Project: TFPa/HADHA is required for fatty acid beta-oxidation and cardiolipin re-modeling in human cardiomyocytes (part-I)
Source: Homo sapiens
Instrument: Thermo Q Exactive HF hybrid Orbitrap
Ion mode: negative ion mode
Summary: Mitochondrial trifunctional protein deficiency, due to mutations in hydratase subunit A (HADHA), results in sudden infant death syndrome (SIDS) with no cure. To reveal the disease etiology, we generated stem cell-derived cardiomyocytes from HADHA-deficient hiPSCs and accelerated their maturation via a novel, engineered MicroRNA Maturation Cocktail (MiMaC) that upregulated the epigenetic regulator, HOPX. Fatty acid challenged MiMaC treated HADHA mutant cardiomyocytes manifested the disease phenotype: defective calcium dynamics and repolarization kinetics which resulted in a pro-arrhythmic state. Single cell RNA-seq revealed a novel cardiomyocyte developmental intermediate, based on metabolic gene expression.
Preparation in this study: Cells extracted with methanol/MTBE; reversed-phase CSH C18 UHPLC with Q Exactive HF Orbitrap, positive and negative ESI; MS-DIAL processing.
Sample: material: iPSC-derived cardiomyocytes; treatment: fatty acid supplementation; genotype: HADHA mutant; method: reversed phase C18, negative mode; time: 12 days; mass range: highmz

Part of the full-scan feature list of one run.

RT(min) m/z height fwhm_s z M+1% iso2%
8.90 1540.9747 2.9e4 1 - - -
8.90 1739.9752 2.5e4 1 - - -
8.90 1683.9647 2.4e4 4 - - -
8.90 1656.9364 2.4e4 1 - - -
8.90 1654.9516 2.3e4 1 - - -
8.90 1595.9538 2.3e4 4 - - -
8.90 1672.9582 2.2e4 2 - - -
8.91 1615.9058 4.4e4 2 - - -
8.91 1599.9238 2.7e4 4 1 123 -
8.91 1618.9148 3.6e4 4 - - -
8.91 1416.9911 2.9e4 3 - - -
8.92 1443.0059 4.0e4 7 - - -
8.92 1627.9332 2.5e4 1 - - -
8.92 1593.9859 2.3e4 2 - - -
8.92 1682.9542 2.5e4 3 - - -
8.92 1540.9835 2.8e4 2 - - -
8.92 1589.9939 2.2e4 5 - - -
8.93 1442.0039 1.3e5 7 - - -
8.93 1462.9888 1.0e5 7 - - -
8.95 1486.0188 4.1e4 6 1 97 -
8.95 1462.0010 1.4e5 9 - - -
8.95 1594.0029 2.3e4 6 - - -
8.96 1637.3905 4.1e4 3 - - -
8.96 1634.3923 2.6e4 3 1 144 -
8.96 1608.3748 2.5e4 3 1 136 -
8.97 1638.3886 2.6e4 3 - - -
8.98 1350.9519 4.9e4 7 - - -
8.98 1636.3914 4.3e4 3 - - -
8.99 1468.0205 1.0e5 6 - - -
8.99 1410.9906 8.6e4 6 - - -
8.99 1488.9971 7.8e4 6 - - -
8.99 1431.9689 3.0e4 4 1 87 -
8.99 1595.0011 2.2e4 6 1 68 -
9.01 1409.9866 9.9e4 6 - - -
9.01 1487.9964 8.1e4 6 - - -
9.01 1608.0184 6.2e4 10 1 103 -
9.01 1349.9490 5.9e4 6 - - -
9.01 1610.9939 5.6e4 10 - - -
9.01 1490.0089 4.0e4 6 - - -
9.01 1469.0233 4.0e4 6 - - -
9.01 1588.9969 3.3e4 7 - - -
9.01 1371.9297 2.8e4 6 - - -
9.01 1548.9964 2.5e4 6 - - -
9.02 1398.9499 1.1e5 7 - - -
9.02 1532.0564 7.4e4 4 - - -
9.02 1553.0318 7.1e4 4 - - -
9.02 1611.9927 4.5e4 7 - - -
9.02 1610.0115 4.3e4 7 - - -
9.02 1492.0362 4.2e4 4 - - -
9.03 1458.9879 4.0e4 5 - - -
9.04 1436.0031 1.3e5 7 1 79 -
9.04 1397.9459 1.2e5 7 - - -
9.04 1552.0289 7.1e4 4 - - -
9.04 1411.9979 5.4e4 8 - - -
9.04 1482.9199 4.1e4 4 1 85 50
9.04 1493.0392 3.6e4 5 - - -
9.04 1554.0460 3.3e4 3 - - -
9.04 1547.9886 3.3e4 9 - - -
9.05 1548.9555 2.6e4 4 - - -
9.05 1668.9627 2.3e4 7 - - -
9.05 1481.9167 4.8e4 4 - - -
9.05 1445.9462 3.7e4 6 - - -
9.05 1489.9777 2.6e4 4 - - -
9.05 1486.9445 2.4e4 3 - - -
9.05 1509.9347 1.8e5 5 1 55 -
9.05 1695.9776 2.3e4 2 - - -
9.06 1472.9632 1.3e5 8 - - -
9.06 1566.8862 3.0e4 2 1 91 -
9.06 1565.8996 2.3e4 3 1 110 -
9.06 1589.9409 4.3e4 6 - - -
9.06 1446.9520 3.4e4 8 - - -
9.06 1600.9745 5.7e4 6 1 74 -
9.07 1667.9514 2.6e4 1 - - -
9.08 1471.9606 1.6e5 6 - - -
9.08 1517.9651 1.2e5 8 - - -
9.08 1433.0130 9.8e4 5 - - -
9.08 1438.0118 8.4e4 8 - - -
9.08 1614.9923 7.9e4 5 - - -
9.08 1599.9671 7.7e4 6 - - -
9.08 1427.7873 6.5e4 5 1 102 -
9.08 1593.9262 6.0e4 2 - - -
9.08 1590.9386 5.2e4 4 1 121 -
9.08 1514.9800 5.0e4 5 - - -
9.08 1511.9423 4.9e4 6 - - -
9.08 1413.0004 4.0e4 6 1 66 -
9.08 1611.9739 3.7e4 2 - - -
9.08 1428.8318 3.6e4 4 - - -
9.08 1549.9055 3.0e4 2 - - -
9.08 1447.4729 2.3e4 1 - - -
9.08 1547.9507 3.2e4 4 - - -
9.08 1506.9519 3.0e4 4 - - -
9.08 1586.9608 2.4e4 2 - - -
9.09 1512.9679 1.1e5 5 - - -
9.09 1526.9971 1.1e5 1 - - -
9.09 1592.9101 5.0e4 8 - - -
9.09 1519.9739 4.9e4 6 - - -
9.09 1637.9611 4.3e4 3 - - -
9.09 1466.9449 3.6e4 2 - - -
9.09 1460.4758 3.4e4 4 - - -
9.09 1595.9368 3.2e4 4 - - -
9.09 1527.9374 3.1e4 4 - - -
9.09 1698.9579 3.1e4 3 - - -
9.09 1430.2106 2.7e4 4 - - -
9.09 1693.9530 2.3e4 1 - - -
9.09 1428.2065 7.1e4 5 - - -
9.09 1673.9389 2.5e4 5 1 107 -
9.10 1612.9581 3.2e4 3 - - -
9.10 1629.9535 3.1e4 4 - - -
9.10 1577.9243 2.7e4 4 - - -
9.10 1513.9731 8.4e4 6 - - -
9.10 1529.9327 5.2e4 8 1 65 -
9.10 1465.9421 3.7e4 4 - - -
9.10 1575.9767 3.4e4 3 - - -
9.10 1469.3826 3.3e4 2 - - -
9.10 1438.8754 3.0e4 2 - - -
9.10 1461.4814 2.5e4 3 - - -
9.11 1538.9868 1.8e5 6 1 87 39
9.11 1640.0056 1.5e5 6 1 94 68
9.11 1625.9812 1.4e5 5 1 80 38
9.11 1454.2286 1.3e5 5 1 102 43
9.11 1454.8001 1.3e5 5 1 45 -
9.11 1491.9527 1.1e5 6 1 75 59
9.11 1518.9705 1.1e5 8 - - -
9.11 1526.9757 1.1e5 2 - - -
9.11 1615.9542 1.0e5 6 1 93 81
9.11 1613.9913 9.9e4 5 - - -
9.11 1633.9828 9.6e4 6 1 101 79
9.11 1454.8428 9.3e4 4 - - -
9.11 1619.9393 8.5e4 7 1 62 -
9.11 1573.9643 7.8e4 5 - - -
9.11 1554.9588 7.5e4 7 - - -
9.11 1515.9853 7.2e4 2 - - -
9.11 1607.9686 7.0e4 5 1 101 68
9.11 1429.2087 6.4e4 5 - - -
9.11 1593.9138 6.3e4 8 1 73 -
9.11 1655.9615 4.7e4 2 - - -
9.11 1439.0114 4.6e4 7 - - -
9.11 1602.0183 4.4e4 5 1 115 60
9.11 1657.9605 4.2e4 2 1 74 -
9.11 1662.9881 3.8e4 6 - - -
9.11 1569.9545 3.7e4 2 - - -
9.11 1610.9461 3.6e4 1 - - -
9.11 1697.9629 3.5e4 5 - - -
9.11 1550.9212 3.5e4 3 - - -
9.11 1708.9915 3.5e4 5 1 76 -
9.11 1721.9887 3.5e4 1 - - -
9.11 1298.9012 3.4e4 1 - - -
9.11 1693.9672 3.3e4 3 - - -
9.11 1699.9436 3.3e4 2 - - -
9.11 1715.9804 3.3e4 1 - - -
9.11 1681.9658 3.2e4 2 1 77 -
9.11 1475.7747 3.1e4 5 - - -
9.11 1572.9558 3.0e4 1 - - -
9.11 1638.9454 3.0e4 1 - - -
9.11 1675.9462 2.9e4 3 - - -
9.11 1520.9662 2.9e4 2 - - -
9.11 1272.8796 2.5e4 1 - - -
9.11 1528.9375 3.4e4 5 - - -
9.12 1526.0048 9.4e4 6 - - -
9.12 1574.9653 6.4e4 6 - - -
9.12 1516.9827 3.4e4 2 - - -
9.12 1571.9537 3.1e4 3 - - -
9.12 1596.9450 2.7e4 5 - - -
9.12 1473.4892 4.5e4 4 - - -
9.13 1455.2909 4.0e4 5 - - -
9.13 1621.9554 3.6e4 9 - - -
9.14 1661.9832 3.5e4 3 - - -
9.14 1605.9857 2.4e4 2 - - -
9.14 1474.4874 2.3e4 3 - - -
9.14 1565.9919 2.9e4 2 - - -
9.14 1487.0119 2.4e4 2 - - -
9.15 1455.1878 8.7e4 6 - - -
9.15 1618.9329 7.6e4 8 - - -
9.15 1546.9928 3.9e4 3 - - -
9.15 1575.9253 3.6e4 3 - - -
9.15 1494.9713 2.7e4 5 - - -
9.15 1651.9814 2.7e4 3 - - -
9.15 1476.7792 2.6e4 3 - - -
9.15 1716.9851 2.6e4 6 - - -
9.15 1579.9818 1.4e5 8 1 67 -
9.15 1579.0019 8.2e4 4 - - -
9.15 1563.9792 7.3e4 7 - - -
9.15 1656.9697 4.2e4 2 1 86 -
9.15 1701.9600 3.8e4 2 1 60 -
9.15 1636.9697 3.7e4 7 - - -
9.15 1699.9452 3.7e4 2 - - -
9.15 1566.9990 3.3e4 4 - - -
9.15 1664.9629 3.2e4 4 - - -
9.15 1224.9112 3.1e4 2 - - -
9.15 1611.9483 3.0e4 1 - - -
9.15 1589.9921 2.9e4 5 - - -
9.15 1572.9519 2.8e4 2 - - -
9.15 1679.9820 2.6e4 2 - - -
9.15 1723.9721 2.3e4 4 1 153 -
9.16 1569.9990 6.6e4 6 - - -
9.16 1541.9974 4.6e4 6 1 61 -
9.16 1576.9255 4.3e4 6 - - -
9.16 1480.2480 3.7e4 4 1 102 -
9.16 1647.9581 2.8e4 6 - - -
9.16 1681.9678 2.2e4 2 1 95 -
